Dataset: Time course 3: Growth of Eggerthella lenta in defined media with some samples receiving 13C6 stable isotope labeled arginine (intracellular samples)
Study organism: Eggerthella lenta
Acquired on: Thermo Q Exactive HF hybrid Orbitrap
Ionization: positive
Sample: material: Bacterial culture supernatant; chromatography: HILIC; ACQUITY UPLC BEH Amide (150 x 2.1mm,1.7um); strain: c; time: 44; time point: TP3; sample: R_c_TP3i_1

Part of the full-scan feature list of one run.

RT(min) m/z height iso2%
6.72 214.109 2.5e5 -
6.72 214.067 1.8e5 -
6.72 196.180 1.5e5 -
6.72 196.188 4.0e4 -
6.72 200.075 3.7e4 -
6.73 77.039 5.9e5 -
6.73 145.108 3.1e5 -
6.73 196.120 5.3e4 -
6.73 241.228 3.8e4 -
6.74 73.076 3.4e5 -
6.74 126.103 1.4e5 -
6.74 308.858 4.8e4 -
6.74 195.123 4.3e4 -
6.74 64.016 4.1e4 -
6.74 159.026 4.0e4 -
6.74 128.082 3.7e4 -
6.74 133.927 3.7e4 -
6.74 209.092 3.6e4 -
6.75 172.956 2.4e5 -
6.75 174.953 6.9e4 -
6.76 152.047 6.7e4 -
6.77 111.092 3.1e5 -
6.77 130.065 4.5e4 -
6.78 95.049 1.7e5 -
6.78 106.086 1.3e5 -
6.78 197.167 7.5e4 -
6.78 146.060 6.7e4 -
6.78 159.092 5.8e4 -
6.78 180.150 4.9e4 -
6.79 73.076 3.1e5 -
6.79 214.148 2.8e5 -
6.79 281.009 2.6e5 -
6.79 112.896 2.5e5 -
6.79 117.139 1.2e5 -
6.79 265.112 1.2e5 -
6.79 171.113 8.9e4 -
6.79 114.893 8.0e4 -
6.79 77.037 7.1e4 -
6.79 159.027 4.0e4 -
6.80 131.049 1.9e5 -
